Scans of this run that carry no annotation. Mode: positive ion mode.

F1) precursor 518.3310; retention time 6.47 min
strong (>30%): 459.248 104.107
medium (5-30%): 460.251 313.274 146.981 86.096 478.331
weak (<5%): 314.278 105.110 461.254 184.074 415.222 479.332

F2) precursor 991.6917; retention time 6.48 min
strong (>30%): 496.340
medium (5-30%): 497.343 104.107
weak (<5%): 478.333 498.345 184.074 518.323 599.437

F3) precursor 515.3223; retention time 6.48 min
strong (>30%): 459.248 104.107
medium (5-30%): 460.250 478.330 313.274 485.777 86.096
weak (<5%): 146.981 478.259 105.110 486.280 479.335 359.179 240.099

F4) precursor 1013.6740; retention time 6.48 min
strong (>30%): 518.323
medium (5-30%): 104.106 519.325 459.250 496.340
weak (<5%): 520.328

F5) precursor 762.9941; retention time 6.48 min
strong (>30%): 759.573 184.073 518.325 104.107 762.984
medium (5-30%): 519.329 760.573 515.311 185.072 516.314 496.341 568.336 105.110
weak (<5%): 758.570 515.812 479.721 460.242

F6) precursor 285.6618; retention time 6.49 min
strong (>30%): 184.072 104.106 112.991
medium (5-30%): 136.931 124.999 162.946 180.956 130.998 254.992 192.952 158.039 167.042 198.968 166.062 240.102 228.975 210.970 118.924 185.078 95.083 212.982 154.938
weak (<5%): 252.940

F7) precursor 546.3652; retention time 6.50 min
strong (>30%): 184.073 104.107
medium (5-30%): 86.096 124.999 185.076
weak (<5%): 528.345 258.111

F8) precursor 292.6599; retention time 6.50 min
strong (>30%): 184.073 112.991 104.106 192.957
medium (5-30%): 162.947 240.101 198.967 180.958 86.096 136.932 79.054 166.061 224.106 254.992 124.998 135.119 135.924 145.099 210.969 131.001 154.939 244.020 118.920 167.041 240.034 149.033 93.069 208.005 105.109 163.019 67.055 172.956 226.014 153.004
weak (<5%): 222.022 149.013

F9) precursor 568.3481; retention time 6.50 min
strong (>30%): 509.262 104.106 184.074 146.981 510.267
medium (5-30%): 363.288 86.096
weak (<5%): 124.999 511.271 385.264 364.292 105.111 528.345 93.069

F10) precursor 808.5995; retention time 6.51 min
strong (>30%): 184.073
medium (5-30%): 104.107
weak (<5%): 805.553 804.556 546.355 568.332 186.081 751.521 129.097 657.075 735.393

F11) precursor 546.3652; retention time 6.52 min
strong (>30%): 184.073
medium (5-30%): 104.107 146.982 339.290 185.075 485.265 125.000 86.096
weak (<5%): 528.348 258.112 544.333 166.061

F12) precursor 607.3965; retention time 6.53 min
strong (>30%): 104.108 560.295 442.257 485.266 504.272 186.129 240.094 311.144 510.774

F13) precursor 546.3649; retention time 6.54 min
strong (>30%): 184.073 104.107
medium (5-30%): 339.291 146.982 485.266 86.096 544.337 340.293
weak (<5%): 124.999 185.074 528.340 186.079 258.107 529.346 364.291

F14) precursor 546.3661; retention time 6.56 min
strong (>30%): 184.072
medium (5-30%): 86.097 104.105 339.289 146.981 528.348 486.265 185.078 340.294 83.084 485.262
weak (<5%): 337.210 105.107 124.996

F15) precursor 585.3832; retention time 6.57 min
strong (>30%): 583.350 145.123 525.194 357.774 244.175 539.577

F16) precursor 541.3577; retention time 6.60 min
strong (>30%): 485.265 104.106
medium (5-30%): 486.264 146.983 339.293
weak (<5%): 133.086 322.937 89.059 235.159 511.788 184.075

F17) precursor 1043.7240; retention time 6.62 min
strong (>30%): 522.358
medium (5-30%): 104.107 523.362 524.363 544.345
weak (<5%): 625.455 504.350

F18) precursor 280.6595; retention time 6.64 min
strong (>30%): 184.073 104.106 112.990 136.931
medium (5-30%): 162.947 86.097 125.000 192.958 180.958 131.001 210.967 240.102 139.030 83.085 163.015 118.920 208.003 154.941 166.062 198.971 95.085 222.020 69.069
weak (<5%): 181.025 185.078 224.102 240.033 97.103 67.055 236.984 216.978 72.082 226.015 181.957 111.080

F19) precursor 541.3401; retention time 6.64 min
strong (>30%): 485.265 104.107
medium (5-30%): 541.337 486.269 504.348
weak (<5%): 512.298 146.981 511.787 339.288 86.096 184.072 105.110 512.797 505.348

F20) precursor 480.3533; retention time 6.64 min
strong (>30%): 104.107 184.073 124.999 480.347 86.097
medium (5-30%): 181.026 240.100 166.062 185.077
weak (<5%): 105.111 79.057 126.002 60.082

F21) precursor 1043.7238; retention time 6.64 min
strong (>30%): 522.357 1043.710
medium (5-30%): 523.363 104.107 524.367 625.457
weak (<5%): 504.344 184.075 544.347 105.111 536.356

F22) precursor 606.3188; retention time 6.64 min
strong (>30%): 104.108 504.278 560.306
medium (5-30%): 457.201 606.311 486.264 339.219 475.212 485.269 445.206 545.337 505.285 236.984 544.332 501.229 561.306 240.031 508.755 509.257 562.318 340.120 86.099 313.168

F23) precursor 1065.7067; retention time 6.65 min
strong (>30%): 544.337 104.106
medium (5-30%): 545.346 1065.693 546.347 522.359 485.266 271.172

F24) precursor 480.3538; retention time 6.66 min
strong (>30%): 104.107 184.073 480.347 125.000 181.027
medium (5-30%): 86.096 166.063 240.100 185.077 105.111 241.103
weak (<5%): 98.984 182.030 127.003 363.969 401.264 409.111

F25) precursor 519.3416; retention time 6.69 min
strong (>30%): 184.073 104.106
medium (5-30%): 504.348 339.289
weak (<5%): 459.247 461.256 505.349 185.077 464.122 445.278 456.073 86.095 416.960

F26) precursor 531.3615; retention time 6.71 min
strong (>30%): 257.174 171.100 427.269
medium (5-30%): 473.266 343.243 125.094 258.176 153.091 513.343 239.162 428.269 189.112 97.102 104.109 221.151 409.253 474.267 514.350 146.980 143.105 83.086 344.256
weak (<5%): 194.940 98.106 189.073 172.102 513.088 190.115 107.091

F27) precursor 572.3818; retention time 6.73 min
strong (>30%): 184.073 104.107
medium (5-30%): 86.097 185.075
weak (<5%): 554.361 124.999 569.298 259.114 258.108 105.110 166.057 570.303

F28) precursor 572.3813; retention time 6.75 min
strong (>30%): 184.073
medium (5-30%): 104.107 572.376 124.999
weak (<5%): 185.073 258.109 569.300 86.099 478.327 569.024 554.367 257.172

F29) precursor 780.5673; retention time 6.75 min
strong (>30%): 184.073 780.556
medium (5-30%): 146.982 721.473 597.487 722.481 575.507 598.492 185.074
weak (<5%): 239.242 441.234 400.031 71.068

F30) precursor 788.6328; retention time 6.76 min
strong (>30%): 184.073
medium (5-30%): 185.073

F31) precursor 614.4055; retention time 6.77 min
strong (>30%): 274.093 511.200 612.420 104.107 497.041

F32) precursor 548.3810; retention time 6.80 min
strong (>30%): 184.073 104.106
medium (5-30%): 548.376 185.077 86.096 385.207
weak (<5%): 530.353 258.109 365.309 124.999 463.154 166.062 194.939 426.195

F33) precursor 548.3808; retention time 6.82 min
strong (>30%): 184.072
medium (5-30%): 104.106 124.999 185.074
weak (<5%): 258.109 86.098 530.348 123.117 186.078

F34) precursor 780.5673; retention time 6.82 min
strong (>30%): 184.073
medium (5-30%): 721.473 597.485 146.981 598.487 576.508
weak (<5%): 722.467 185.077 575.500 86.094 465.235 525.338 502.345

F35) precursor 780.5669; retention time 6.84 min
strong (>30%): 184.073
medium (5-30%): 146.982 597.486 721.483 722.484 598.487 575.504
weak (<5%): 86.095 599.497 723.478 157.083 441.236 478.327 576.490

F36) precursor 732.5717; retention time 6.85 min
strong (>30%): 184.073
medium (5-30%): 185.078
weak (<5%): 639.263 103.045

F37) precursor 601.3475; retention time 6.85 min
strong (>30%): 341.304 342.308
medium (5-30%): 155.008 262.920 317.064
weak (<5%): 335.067 267.266 261.038 98.983 364.696

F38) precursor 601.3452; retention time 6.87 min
strong (>30%): 341.304
medium (5-30%): 342.310 155.012 335.075 109.101
weak (<5%): 317.057 123.119 267.269 98.984 570.360 133.091 83.087 85.103 184.073 421.274 343.191 81.071 345.892 261.036

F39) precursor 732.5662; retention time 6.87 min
strong (>30%): 184.073
medium (5-30%): 503.330
weak (<5%): 185.079 639.276 392.867 643.999

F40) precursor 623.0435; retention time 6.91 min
strong (>30%): 540.006 477.988
medium (5-30%): 558.016 393.970 455.990 475.994 415.974 541.010 413.973 331.954 351.961
weak (<5%): 289.941 352.944

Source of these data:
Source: Homo sapiens
Instrument: maXis
Clinical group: inflammatory bowel disease
Material: blood serum
Data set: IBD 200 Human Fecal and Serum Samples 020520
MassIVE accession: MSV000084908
